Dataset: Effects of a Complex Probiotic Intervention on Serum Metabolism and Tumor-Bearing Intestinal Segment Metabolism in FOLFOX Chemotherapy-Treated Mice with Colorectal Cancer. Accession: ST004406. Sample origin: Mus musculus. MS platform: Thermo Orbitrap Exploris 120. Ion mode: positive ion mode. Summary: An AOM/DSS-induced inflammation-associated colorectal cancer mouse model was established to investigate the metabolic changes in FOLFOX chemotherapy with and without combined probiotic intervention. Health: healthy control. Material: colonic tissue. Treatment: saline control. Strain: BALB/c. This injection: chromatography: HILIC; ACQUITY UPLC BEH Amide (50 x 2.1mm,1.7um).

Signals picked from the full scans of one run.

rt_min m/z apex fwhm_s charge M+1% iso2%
0.66 370.368 3.8e6 5 1 27 -
0.66 390.336 3.7e6 5 1 27 -
0.66 414.336 3.2e6 5 1 32 -
0.66 770.562 2.7e6 9 1 30 -
0.66 168.065 1.7e6 10 1 10 -
0.66 774.598 1.5e6 8 1 49 -
0.66 302.305 1.4e6 6 - - -
0.66 392.352 1.1e6 4 1 29 -
0.66 690.542 5.5e5 8 - - -
0.66 416.352 5.3e5 5 - - -
0.66 82.957 5.0e5 8 - - -
0.66 84.947 3.5e5 7 - - -
0.66 688.526 2.5e5 6 - - -
0.66 714.542 2.3e5 6 - - -
0.67 366.336 2.8e6 5 1 22 -
0.67 84.397 2.0e6 6 - - -
0.67 700.526 1.7e6 9 1 40 -
0.67 256.299 1.5e6 5 1 15 -
0.67 652.411 9.1e5 6 1 33 -
0.67 428.373 7.5e5 13 - - -
0.67 799.543 7.3e5 12 1 37 -
0.67 184.056 5.3e5 5 - - -
0.67 269.160 5.3e5 9 - - -
0.67 84.733 4.9e5 7 - - -
0.67 328.320 4.2e5 5 - - -
0.67 84.062 2.9e5 7 - - -
0.67 698.511 2.6e5 7 1 68 -
0.67 82.281 2.4e5 7 - - -
0.68 702.541 2.9e6 8 1 36 21
0.68 340.320 1.4e6 5 1 21 -
0.68 364.320 2.7e5 3 - - -
0.69 184.206 2.0e6 5 1 16 -
0.69 448.342 9.4e5 13 1 32 -
0.69 760.513 7.7e5 6 - - -
0.69 733.589 5.3e5 8 - - -
0.69 738.505 4.9e5 7 1 52 -
0.69 762.503 3.4e5 9 1 55 -
0.69 334.176 3.2e5 5 - - -
0.69 309.109 3.1e5 8 - - -
0.69 208.154 2.8e5 6 - - -
0.69 262.139 2.8e5 7 - - -
0.70 742.535 2.2e6 8 1 46 -
0.70 704.522 2.0e6 7 1 38 -
0.70 81.395 1.8e6 7 - - -
0.70 720.588 1.5e6 8 1 41 -
0.70 798.539 1.5e6 11 - - -
0.70 796.524 1.5e6 12 - - -
0.70 81.619 1.0e6 7 - - -
0.70 81.507 7.3e5 7 - - -
0.70 314.305 7.2e5 5 - - -
0.70 170.081 6.5e5 8 - - -
0.70 674.511 6.0e5 9 1 43 -
0.70 99.092 5.6e5 22 - - -
0.70 121.051 4.9e5 5 - - -
0.70 372.243 4.7e5 6 - - -
0.70 81.731 4.5e5 7 - - -
0.70 331.197 4.2e5 7 - - -
0.70 696.437 4.1e5 6 - - -
0.70 285.290 3.0e5 3 - - -
0.70 676.526 2.9e5 10 1 52 -
0.70 150.058 2.8e5 6 - - -
0.70 326.232 2.7e5 3 - - -
0.71 720.552 3.2e6 7 1 42 10
0.71 718.537 2.9e6 9 1 39 -
0.71 108.055 2.6e6 25 - - -
0.71 228.268 1.3e6 5 1 19 -
0.71 692.558 1.0e6 7 1 45 -
0.71 184.133 7.3e5 31 - - -
0.71 381.263 7.2e5 5 - - -
0.71 826.597 6.2e5 7 1 47 -
0.71 728.520 6.1e5 8 1 39 -
0.71 97.076 6.0e5 28 - - -
0.71 78.505 4.5e5 7 - - -
0.71 167.081 4.1e5 26 - - -
0.71 364.186 3.7e5 4 - - -
0.71 152.070 2.8e5 15 - - -
0.71 122.071 2.7e5 27 - - -
0.71 691.547 2.6e5 4 - - -
0.71 219.174 2.5e5 7 - - -
0.72 300.191 2.1e6 6 1 16 -
0.72 716.522 2.0e6 9 1 43 -
0.72 426.357 9.7e5 15 - - -
0.72 99.055 7.7e5 10 - - -
0.72 110.071 7.6e5 27 - - -
0.72 302.171 7.4e5 7 1 22 -
0.72 363.253 4.2e5 11 - - -
0.72 391.284 4.0e5 3 - - -
0.72 381.188 3.5e5 6 - - -
0.72 379.248 3.4e5 11 - - -
0.72 511.302 2.9e5 8 - - -
0.72 811.663 2.8e5 9 1 61 -
0.72 714.506 2.8e5 8 - - -
0.72 429.376 2.6e5 10 - - -
0.72 288.289 2.5e5 5 - - -
0.72 424.342 2.5e5 17 - - -
0.72 574.313 2.5e5 7 - - -
0.72 410.253 2.4e5 8 - - -
0.73 703.576 3.0e6 10 1 31 9
0.73 701.561 1.1e6 11 - - -
0.73 678.506 6.3e5 9 1 50 -
0.73 299.080 6.1e5 5 - - -
0.73 113.071 5.6e5 7 - - -
0.73 692.522 4.9e5 7 1 41 -
0.73 163.042 4.6e5 4 - - -
0.73 81.045 4.3e5 9 - - -
0.73 702.506 3.3e5 7 - - -
0.73 317.181 2.9e5 6 - - -
0.73 129.102 2.7e5 30 - - -
0.73 386.253 2.6e5 7 - - -
0.73 343.226 2.6e5 9 - - -
0.73 430.316 2.3e5 15 - - -
0.74 226.180 2.4e6 4 1 15 -
0.74 244.190 1.7e6 4 1 13 -
0.74 372.274 1.1e6 7 1 22 -
0.74 398.290 1.1e6 7 1 25 -
0.74 272.160 7.9e5 3 - - -
0.74 319.226 7.2e5 8 1 24 -
0.74 242.113 5.9e5 6 - - -
0.74 281.095 5.3e5 11 - - -
0.74 140.082 5.2e5 5 - - -
0.74 175.086 4.8e5 10 - - -
0.74 306.118 3.4e5 18 - - -
0.74 323.106 3.4e5 8 - - -
0.74 345.213 3.3e5 6 - - -
0.74 396.274 3.1e5 8 - - -
0.74 246.133 2.8e5 8 - - -
0.74 198.185 2.4e5 4 - - -
0.76 400.306 3.7e6 5 1 21 -
0.76 337.237 2.8e6 7 1 18 -
0.76 251.077 2.3e6 5 1 11 -
0.76 318.300 2.1e6 3 1 17 -
0.76 189.066 6.0e5 26 - - -
0.76 289.033 6.0e5 5 - - -
0.76 169.076 5.9e5 25 - - -
0.76 167.093 4.8e5 6 - - -
0.76 189.087 4.5e5 5 - - -
0.76 438.284 4.3e5 7 - - -
0.76 266.172 4.1e5 3 - - -
0.76 690.506 3.3e5 8 - - -
0.76 424.306 2.4e5 13 - - -
0.76 314.341 2.3e5 7 - - -
0.77 377.230 1.3e6 13 1 20 -
0.77 270.315 1.0e6 6 1 22 -
0.77 393.204 7.3e5 11 1 21 -
0.77 166.050 6.7e5 9 - - -
0.77 177.066 4.8e5 27 - - -
0.77 529.530 4.6e5 7 1 37 -
0.77 273.059 4.2e5 5 - - -
0.77 456.296 2.9e5 9 - - -
0.77 460.269 2.7e5 10 - - -
0.78 177.087 2.0e6 4 - - -
0.78 217.118 2.0e6 4 1 8 -
0.78 416.301 1.3e6 13 1 24 -
0.78 212.118 1.3e6 5 1 17 -
0.78 248.114 9.7e5 6 - - -
0.78 159.076 5.7e5 3 - - -
0.78 442.317 3.6e5 8 - - -
0.78 130.086 3.6e5 10 - - -
0.78 426.148 2.7e5 11 - - -
0.78 187.107 2.7e5 6 - - -
0.78 415.210 2.5e5 11 - - -
0.78 427.361 2.4e5 17 - - -
0.78 291.080 2.3e5 5 - - -
0.79 444.332 6.2e5 9 1 25 -
0.79 122.081 6.1e5 23 - - -
0.79 664.491 4.6e5 11 1 44 -
0.79 660.512 2.4e5 13 1 55 -
0.80 282.119 8.0e5 5 - - -
0.80 149.071 8.0e5 22 - - -
0.80 411.186 3.9e5 6 - - -
0.80 126.102 3.5e5 35 - - -
0.81 242.284 2.1e6 5 1 16 -
0.81 232.129 1.8e6 5 1 9 -
0.81 214.118 1.1e6 5 - - -
0.81 215.102 7.4e5 6 - - -
0.82 417.225 1.5e6 7 1 26 -
0.82 440.301 1.3e6 10 1 25 -
0.82 433.199 9.7e5 7 1 26 -
0.82 412.269 6.2e5 10 1 28 -
0.82 359.221 5.2e5 11 - - -
0.82 341.211 4.8e5 9 1 24 -
0.82 437.230 4.8e5 7 - - -
0.83 145.072 1.9e6 5 - - -
0.83 215.054 1.5e6 5 - - -
0.83 200.237 1.3e6 5 1 14 -
0.83 421.256 7.3e5 7 1 22 -
0.83 116.045 5.3e5 5 - - -
0.83 414.285 5.0e5 12 1 32 -
0.83 102.066 4.0e5 7 - - -
0.83 419.241 3.9e5 7 - - -
0.83 280.191 3.7e5 3 - - -
0.83 177.098 2.8e5 5 - - -
0.83 410.202 2.5e5 17 - - -
0.83 435.214 2.4e5 7 - - -
0.83 361.237 2.4e5 11 - - -
0.84 388.269 7.8e5 17 1 21 -
0.84 73.040 6.1e5 5 - - -
0.84 248.124 5.0e5 7 - - -
0.85 197.064 2.5e6 5 1 6 -
0.85 175.082 2.5e6 5 - - -
0.85 103.050 5.6e5 5 - - -
0.85 213.038 5.6e5 5 - - -
0.85 169.060 4.1e5 9 - - -
0.85 100.076 2.8e5 33 - - -
0.87 235.119 1.2e6 7 1 12 -
0.87 346.332 6.9e5 4 - - -
0.87 191.081 6.5e5 16 - - -
0.87 405.261 2.6e5 5 - - -
0.87 115.050 2.5e5 7 - - -
0.87 367.173 2.4e5 8 - - -
0.88 393.225 2.1e6 13 1 23 -
0.88 409.199 1.2e6 17 - - -
0.88 326.088 7.8e5 5 1 17 44
0.88 307.201 6.3e5 3 - - -
0.88 286.310 6.1e5 12 1 18 -
0.88 312.117 5.4e5 7 - - -
0.88 391.209 4.0e5 7 1 22 -
0.88 407.183 3.9e5 7 - - -
0.88 317.182 3.6e5 5 - - -
0.88 258.145 3.2e5 4 - - -
0.89 807.574 1.9e6 3 - - -
0.89 566.332 1.3e6 3 1 31 -
0.89 357.278 1.2e6 3 - - -
0.89 316.284 1.0e6 5 1 19 -
0.89 823.548 9.2e5 3 1 52 -
0.89 290.134 8.8e5 7 1 11 -
0.89 331.197 8.5e5 3 - - -
0.89 410.326 6.8e5 3 - - -
0.89 577.221 5.2e5 3 - - -
0.89 214.253 4.4e5 5 - - -
0.89 332.316 4.1e5 3 - - -
0.89 516.233 4.0e5 4 - - -
0.89 301.216 3.7e5 4 - - -
0.89 260.160 3.6e5 3 - - -
0.89 128.082 2.9e5 15 - - -
0.89 500.259 2.9e5 4 - - -
0.89 284.295 2.7e5 5 - - -
0.89 561.247 2.7e5 4 - - -
0.89 142.035 2.5e5 24 - - -
0.89 151.123 2.5e5 4 - - -
0.89 592.231 2.3e5 3 - - -
0.90 335.222 2.3e6 7 1 20 -
0.90 317.211 1.7e6 5 1 22 -
0.90 400.342 7.9e5 20 1 28 -
0.90 391.188 5.9e5 5 1 27 -
0.90 799.532 3.1e5 3 1 48 -
0.90 589.302 3.0e5 4 - - -
0.90 369.153 3.0e5 3 - - -
0.90 129.066 2.9e5 27 - - -
0.90 253.093 2.8e5 7 - - -
0.91 125.038 1.7e6 3 - - -
0.91 262.140 1.7e6 4 1 10 -
0.91 313.154 9.4e5 6 1 20 -
0.91 154.097 8.8e5 5 - - -
0.91 300.289 7.9e5 3 - - -
0.91 371.229 7.4e5 8 1 18 -
0.91 485.287 7.1e5 15 1 24 -
0.91 375.213 6.1e5 6 1 25 -
0.91 702.549 5.7e5 2 - - -
0.91 361.208 5.0e5 10 - - -
0.91 340.130 4.9e5 5 - - -
0.91 282.279 4.5e5 4 - - -
0.92 201.087 2.8e6 4 1 8 -
0.92 423.214 2.2e6 6 1 24 7
0.92 181.028 1.1e6 21 - - -
0.92 240.095 9.2e5 5 - - -
0.92 137.046 7.9e5 9 - - -
0.92 256.069 6.7e5 5 - - -
0.92 356.104 4.7e5 5 - - -
0.92 258.279 4.4e5 3 - - -
0.92 467.277 4.2e5 14 1 31 -
0.92 128.143 4.1e5 33 - - -
0.92 273.091 3.7e5 4 - - -
0.93 170.092 2.8e6 10 1 8 3
0.93 288.155 2.4e6 6 1 14 -
0.93 304.284 5.7e5 3 - - -
0.93 310.137 5.1e5 5 - - -
0.93 326.111 4.9e5 5 - - -
0.93 125.071 4.2e5 30 - - -
0.93 299.135 3.1e5 7 - - -
0.93 167.048 2.8e5 23 - - -
0.93 507.269 2.8e5 14 - - -
0.93 523.243 2.5e5 9 - - -
0.94 355.248 3.9e5 9 - - -
0.94 184.003 3.0e5 17 - - -
0.94 104.992 2.8e5 19 - - -
0.95 165.051 1.8e6 21 - - -
0.95 140.002 1.0e6 19 - - -
0.95 140.118 5.6e5 28 - - -
0.95 173.107 3.7e5 3 - - -
0.95 494.361 3.4e5 14 - - -
0.95 271.140 2.5e5 5 - - -
0.95 212.103 2.5e5 5 - - -
0.97 186.221 2.9e6 6 1 13 -
0.97 151.061 1.2e6 8 1 6 -
0.97 120.055 1.1e6 16 1 8 -
0.97 283.103 6.9e5 7 - - -
0.97 158.165 6.9e5 21 - - -
0.97 321.059 5.5e5 7 - - -
0.97 290.269 4.1e5 3 - - -
0.97 183.061 3.9e5 18 - - -
0.97 305.085 3.7e5 7 - - -
0.97 199.999 3.7e5 15 - - -
0.97 113.046 3.6e5 22 - - -
0.97 218.092 3.1e5 23 - - -
0.97 399.164 2.4e5 9 - - -
0.97 383.190 2.3e5 9 - - -
0.98 186.076 8.3e5 5 - - -
0.98 138.055 4.5e5 5 - - -
0.98 369.153 3.7e5 7 - - -
0.98 248.124 3.1e5 4 - - -
0.98 353.180 3.1e5 6 - - -
0.98 107.967 2.9e5 13 - - -
0.99 188.201 2.5e6 5 1 11 -
0.99 124.024 3.4e5 17 - - -
0.99 123.941 2.8e5 8 - - -
1.00 272.160 1.9e6 9 1 13 -
1.00 492.345 1.2e6 15 1 28 -
1.00 244.129 1.1e6 4 1 11 -
1.00 184.928 2.7e5 17 - - -
1.01 150.112 1.4e6 5 1 7 -
1.01 310.116 3.0e5 8 - - -
1.01 202.216 2.5e5 7 - - -
1.01 294.142 2.4e5 7 - - -
1.03 232.129 3.5e6 4 1 10 -
1.03 254.111 1.4e6 3 - - -
1.03 270.085 1.2e6 3 - - -
1.03 87.055 4.4e5 29 - - -
1.03 229.091 3.4e5 4 - - -
1.03 215.102 3.3e5 4 - - -
1.03 222.019 2.7e5 5 - - -
1.03 245.065 2.4e5 3 - - -
1.04 184.064 1.4e6 6 1 7 -
1.04 70.029 7.7e5 29 - - -
1.04 375.130 5.5e5 6 1 20 -
1.04 96.922 3.6e5 5 - - -
1.04 112.896 2.8e5 6 - - -
1.04 464.314 2.8e5 14 - - -
1.04 80.948 2.5e5 5 - - -
1.04 139.050 2.4e5 4 - - -
1.06 136.062 2.2e6 5 1 5 -
1.06 466.329 1.9e6 9 1 23 4
1.06 114.091 3.4e5 5 - - -
1.06 250.093 2.4e5 5 - - -
1.06 157.072 2.3e5 5 - - -
1.07 90.091 3.6e5 37 - - -
1.07 156.984 2.6e5 6 - - -
1.08 731.999 5.6e5 11 - - -
1.08 79.230 3.7e5 2 - - -
1.08 79.008 3.1e5 2 - - -
1.08 79.452 2.8e5 2 - - -
1.08 410.326 2.8e5 7 1 27 -
1.08 300.253 2.5e5 11 - - -
1.09 267.058 6.4e5 5 - - -
1.09 741.098 5.6e5 10 - - -
1.09 739.101 4.9e5 10 - - -
1.09 737.990 3.4e5 10 - - -
1.09 737.104 2.6e5 10 - - -
1.10 743.095 4.2e5 10 - - -
1.10 489.146 3.7e5 5 - - -
1.10 730.002 3.2e5 9 - - -
1.10 559.176 2.6e5 5 - - -
1.11 113.034 3.6e6 5 1 4 -
1.11 245.076 3.1e6 5 1 9 -
1.11 283.050 1.7e6 7 - - -
1.11 236.113 1.6e6 7 1 9 -
1.11 204.086 1.1e6 7 1 6 -
1.11 262.103 6.2e5 5 1 11 -
1.11 78.786 3.7e5 3 - - -
1.11 389.056 2.8e5 7 - - -
1.11 286.103 2.7e5 6 - - -
1.11 442.059 2.6e5 10 - - -
1.11 230.046 2.4e5 7 - - -
1.12 338.050 3.3e6 16 - - -
1.12 285.047 2.6e6 7 - - -
1.12 340.047 2.5e6 16 - - -
1.12 179.040 2.1e6 16 - - -
1.12 707.075 2.0e6 13 1 6 -
1.12 177.043 1.9e6 16 - - -
1.12 287.044 1.6e6 7 - - -
1.12 336.053 1.6e6 16 - - -
1.12 86.060 1.4e6 34 - - -
1.12 721.054 1.1e6 15 - - -
1.12 79.230 8.6e5 8 - - -
1.12 446.053 7.5e5 15 - - -
1.12 79.008 7.4e5 8 - - -
1.12 79.452 6.8e5 8 - - -
1.12 499.057 6.7e5 9 - - -
1.12 391.053 6.2e5 7 - - -
1.12 393.050 6.2e5 6 - - -
1.12 658.066 6.2e5 5 - - -
1.12 448.050 5.8e5 15 - - -
1.12 501.054 5.6e5 8 - - -
1.12 497.060 5.4e5 9 - - -
1.12 554.057 4.9e5 7 - - -
1.12 662.060 4.3e5 6 - - -
1.12 656.069 3.8e5 5 - - -
1.12 79.674 3.6e5 8 - - -
1.12 315.106 3.3e5 5 - - -
1.12 550.062 2.9e5 7 - - -
